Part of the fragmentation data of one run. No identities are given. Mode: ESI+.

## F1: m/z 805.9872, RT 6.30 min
[146.9809,3],[184.0730,32],[601.5151,5],[623.5011,20],[747.4940,26],[784.5839,9],[785.5917,10],[786.5924,25],[796.5872,100],[804.0013,1]

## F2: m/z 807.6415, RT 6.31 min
[184.0732,100],[602.5181,15],[623.5026,52],[624.5052,60],[747.4966,57],[748.4962,75],[784.5886,26],[785.5870,12],[786.5946,12],[796.5864,53]

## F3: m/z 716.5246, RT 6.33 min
[184.0733,5],[575.5037,100],[579.5366,24],[716.5295,65]

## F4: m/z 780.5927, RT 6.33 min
[184.0732,39],[597.4872,1],[721.4786,1],[748.5636,2],[772.5883,100]

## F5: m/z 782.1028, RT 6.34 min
[184.0732,100],[597.4901,4],[721.4768,4],[758.5715,4],[772.5871,77],[780.0735,2],[780.5724,67]

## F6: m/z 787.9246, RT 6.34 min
[124.9995,1],[184.0732,56],[185.0762,15],[186.0775,10],[187.0807,1],[772.5807,9],[780.5626,8],[782.5726,100],[784.5903,2],[785.0875,1]

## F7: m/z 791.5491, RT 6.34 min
[184.0735,100],[185.0754,8],[550.3321,4],[605.5499,6],[606.5525,4],[649.5207,32],[650.5237,30],[782.5745,2],[787.5948,13],[789.0585,2]

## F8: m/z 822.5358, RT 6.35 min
[184.0732,41],[185.0769,2],[763.4714,1],[796.5873,100],[807.5704,2]

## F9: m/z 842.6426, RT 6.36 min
[184.0733,18],[784.5855,100],[834.6039,24],[842.6384,23]

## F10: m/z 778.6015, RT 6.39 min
[184.0731,15],[185.0766,3],[186.0785,1],[253.2520,1],[327.2896,2],[579.5361,100],[627.5280,6],[637.5192,7],[751.5495,2],[768.5831,44]

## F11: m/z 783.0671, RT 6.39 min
[125.0012,2],[184.0732,100],[185.0770,10],[579.5366,61],[627.5359,4],[637.5204,19],[758.5598,2],[768.5744,36],[778.5773,52],[781.5618,2]

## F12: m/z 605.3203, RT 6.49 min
[53.0418,2],[57.0727,1],[74.9999,1],[117.0102,16],[347.1743,3],[403.2309,1],[403.2394,3],[575.3056,33],[603.3934,1],[605.3126,100]

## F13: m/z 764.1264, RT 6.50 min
[146.9805,2],[184.0728,4],[327.2869,1],[559.5137,1],[575.3043,9],[579.5342,100],[581.4869,3],[605.3152,27],[623.5011,4],[705.4844,26]

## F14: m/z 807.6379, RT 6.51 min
[184.0729,62],[185.0759,1],[506.3619,1],[526.3305,2],[624.5043,5],[651.5353,2],[733.5047,1],[734.5707,5],[748.4941,6],[792.5916,100]

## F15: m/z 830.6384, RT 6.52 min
[125.0000,2],[184.0727,52],[522.3597,1],[647.5093,1],[771.4915,1],[772.5863,25],[810.6027,100]

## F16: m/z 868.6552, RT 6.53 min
[184.0725,15],[768.5873,1],[771.4891,2],[772.5828,25],[810.6022,100],[830.5669,14],[830.6560,9],[868.6541,17]

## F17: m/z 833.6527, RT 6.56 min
[184.0734,38],[650.5195,4],[760.5895,88],[768.5999,4],[774.5143,5],[804.5880,4],[818.6111,100]

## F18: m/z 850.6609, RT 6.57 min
[184.0733,14],[185.0746,2],[653.5361,2],[763.5985,2],[782.5691,11],[792.5891,4],[834.6005,100],[838.6232,80]

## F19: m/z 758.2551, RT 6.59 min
[124.9996,2],[184.0730,100],[185.0760,11],[740.6161,3],[756.1984,2]

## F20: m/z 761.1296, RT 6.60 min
[86.0972,3],[124.9998,7],[184.0726,100],[184.8556,3],[184.9606,4],[185.0747,23],[496.3395,3],[497.3443,2],[758.6190,3],[759.1653,8]

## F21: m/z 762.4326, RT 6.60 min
[86.0973,2],[124.9995,5],[184.0725,100],[185.0751,45],[186.0770,23],[497.3428,2],[498.3435,2],[760.1650,9]

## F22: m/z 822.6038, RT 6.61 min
[184.0728,26],[185.0767,1],[581.5435,2],[625.5209,25],[707.5092,1],[762.4698,1],[762.5920,10],[764.5906,1],[766.5709,48],[822.6082,100]

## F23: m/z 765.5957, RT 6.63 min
[184.0737,21],[185.0765,9],[186.0780,8],[187.0802,1],[579.5378,2],[580.5404,16],[762.5949,3],[763.5991,100],[765.5976,34]

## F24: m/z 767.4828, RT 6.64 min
[184.0733,28],[185.0770,5],[186.0783,4],[579.5399,5],[580.5392,50],[625.5212,2],[626.5241,32],[708.5309,2],[763.5955,93],[765.5958,100]

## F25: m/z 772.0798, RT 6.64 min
[184.0736,100],[185.0765,15],[186.0778,4],[580.5417,9],[626.5232,19],[760.5870,27],[761.5934,29],[763.5949,21],[765.5981,21],[767.5798,65]

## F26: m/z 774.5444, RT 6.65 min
[184.0737,7],[385.2747,34],[390.2777,17],[508.2851,2],[633.5248,10],[760.5883,3],[761.5980,3],[771.6115,8],[772.6075,32],[774.5494,100]

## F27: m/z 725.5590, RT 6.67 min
[266.2834,4],[279.2682,5],[337.2748,68],[361.2748,26],[362.2776,33],[364.2620,45],[365.2639,16],[559.5066,19],[584.5109,18],[700.5300,100]

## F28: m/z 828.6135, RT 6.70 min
[184.0732,36],[762.6022,1],[770.6065,10],[820.6235,100],[828.6136,84]

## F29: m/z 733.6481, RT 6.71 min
[184.0728,100],[264.2679,5],[338.2795,2],[339.2838,2],[530.5279,2],[548.5410,6],[586.5264,2],[587.5316,15],[710.5897,16],[728.5519,34]

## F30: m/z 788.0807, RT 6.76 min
[124.9993,7],[184.0723,100],[185.0752,37],[186.0769,10],[337.2758,4],[585.5288,3],[718.5760,8],[726.5486,11],[785.0919,4],[786.0933,5]

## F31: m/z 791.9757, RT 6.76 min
[124.9988,3],[184.0733,74],[185.0763,19],[186.0773,6],[651.5363,52],[787.6058,50],[788.6107,100]

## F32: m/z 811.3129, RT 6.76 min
[124.9992,8],[184.0721,100],[184.9602,5],[185.0743,32],[525.3710,4],[651.5368,7],[787.6083,4],[788.6092,6],[792.5635,7],[809.0203,17]

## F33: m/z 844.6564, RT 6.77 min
[184.0722,29],[185.0757,1],[786.6027,100],[811.6066,55],[824.5514,4],[824.6127,27],[844.6562,25]

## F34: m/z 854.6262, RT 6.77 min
[184.0727,25],[786.6030,100],[811.6039,32],[824.5547,2],[824.6178,14],[844.6503,18],[854.6246,18]

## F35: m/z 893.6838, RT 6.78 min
[184.0722,12],[786.5986,18],[810.6020,100],[811.6026,6],[824.6177,2],[844.6591,3],[854.6294,6],[860.6199,14],[868.6560,16]

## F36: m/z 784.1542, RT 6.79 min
[184.0735,49],[185.0763,6],[186.0794,2],[361.2740,2],[387.2896,15],[390.2771,6],[416.2929,2],[635.5418,8],[718.5776,2],[776.6023,100]

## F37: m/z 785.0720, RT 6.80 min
[125.0016,1],[184.0734,75],[185.0768,8],[186.0774,1],[361.2739,2],[387.2902,8],[390.2745,4],[416.2941,1],[635.5421,8],[776.6026,100]

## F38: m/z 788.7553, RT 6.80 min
[86.0973,3],[124.9997,6],[184.0728,100],[184.9606,3],[185.0754,46],[186.0771,28],[776.6055,5],[784.6042,7],[785.6058,6],[786.0975,15]

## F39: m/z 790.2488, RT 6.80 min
[124.9994,3],[184.0734,79],[185.0762,29],[186.0775,19],[187.0797,3],[525.3737,1],[526.3761,1],[605.5424,1],[787.6006,1],[788.6099,100]

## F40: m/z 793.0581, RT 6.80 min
[184.0736,11],[185.0774,5],[186.0781,4],[187.0815,1],[651.5348,17],[652.5388,69],[788.6094,22],[789.6082,9],[790.6121,100]

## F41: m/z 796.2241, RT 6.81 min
[184.0733,96],[651.5346,22],[652.5396,100],[786.5997,26],[787.6030,46],[788.6070,41],[789.6121,7],[790.6136,53],[792.5579,9],[793.5620,74]

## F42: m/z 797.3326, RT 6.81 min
[184.0734,100],[185.0766,9],[625.5168,4],[652.5366,16],[749.5052,5],[786.6007,58],[787.6035,27],[788.6025,18],[790.6182,9],[793.5547,11]

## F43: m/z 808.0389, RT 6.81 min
[146.9812,5],[184.0735,24],[603.5356,8],[625.5159,31],[749.5101,42],[786.6021,24],[787.6043,12],[788.6064,6],[796.6204,32],[797.6265,100]

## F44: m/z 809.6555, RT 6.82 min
[184.0732,100],[604.5370,4],[625.5170,9],[626.5214,15],[749.5129,10],[750.5139,20],[786.6012,8],[791.6447,6],[797.6226,5],[807.0697,4]

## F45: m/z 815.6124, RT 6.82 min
[184.0735,43],[185.0760,4],[186.0776,3],[626.5222,10],[750.5134,11],[791.6472,2],[808.5907,3],[809.5448,3],[809.6473,100],[810.6025,4]

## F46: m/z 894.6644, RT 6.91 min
[184.0723,9],[675.5308,7],[799.5242,8],[800.6191,8],[814.6245,100],[836.6147,39],[858.5995,74],[876.6750,2],[894.6730,14]

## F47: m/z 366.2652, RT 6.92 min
[88.1127,88],[101.0610,2],[198.9892,2],[279.0880,2],[279.1147,1],[300.1944,2],[301.1422,100],[349.2304,1],[366.2629,10]

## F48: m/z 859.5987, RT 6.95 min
[184.0729,22],[774.6026,100],[800.5312,1],[801.6254,2],[859.6021,15]

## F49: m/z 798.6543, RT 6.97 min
[184.0734,31],[185.0762,4],[186.0781,1],[605.5391,3],[746.6086,22],[780.6496,1],[798.6447,100]

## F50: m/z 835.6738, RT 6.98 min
[146.9818,7],[184.0733,27],[630.5536,14],[651.5294,12],[652.5375,71],[759.5383,7],[775.5263,10],[776.5311,97],[812.6179,26],[818.6104,100]

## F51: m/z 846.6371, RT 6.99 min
[184.0739,11],[630.5565,3],[651.5354,3],[652.5369,16],[776.5306,19],[788.6072,5],[834.6052,5],[835.6049,100],[836.6185,4],[846.6389,55]

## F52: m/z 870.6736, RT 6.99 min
[184.0735,10],[812.6175,100],[835.6049,4],[846.6401,6],[870.6721,29]

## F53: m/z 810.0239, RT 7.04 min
[184.0728,54],[741.4864,1],[784.5851,5],[785.5914,3],[800.6172,100],[808.0195,1]

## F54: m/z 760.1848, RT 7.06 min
[124.9993,2],[184.0726,100],[185.0755,15],[742.6323,5],[758.2156,3]

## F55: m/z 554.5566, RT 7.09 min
[253.2718,3],[264.2691,21],[265.2723,35],[266.2759,18],[283.2830,5],[284.2865,3],[506.5211,3],[518.5218,10],[534.5233,3],[536.5323,100]

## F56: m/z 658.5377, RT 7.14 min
[269.2284,3],[287.2378,5],[301.1398,3],[337.2747,38],[361.2755,7],[574.5145,100],[623.5089,6],[639.6251,8],[641.5158,13],[658.5432,33]

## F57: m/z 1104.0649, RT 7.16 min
[184.0738,31],[534.5265,3],[759.6345,23],[767.6331,3],[767.6599,2],[785.6549,100],[799.6740,3],[817.5881,5],[817.6774,83],[973.5859,2]

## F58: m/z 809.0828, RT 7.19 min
[184.0731,5],[579.5403,3],[624.5714,43],[626.5733,2],[720.5594,2],[748.5657,64],[750.5709,4],[788.6229,5],[796.6274,100],[807.5681,3]

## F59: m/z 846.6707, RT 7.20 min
[184.0734,13],[786.6537,5],[788.6161,100],[838.6355,5],[844.6193,4],[846.6604,34]

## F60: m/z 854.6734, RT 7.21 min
[184.0737,15],[788.6177,100],[796.6200,19],[846.6558,24],[854.6738,5]

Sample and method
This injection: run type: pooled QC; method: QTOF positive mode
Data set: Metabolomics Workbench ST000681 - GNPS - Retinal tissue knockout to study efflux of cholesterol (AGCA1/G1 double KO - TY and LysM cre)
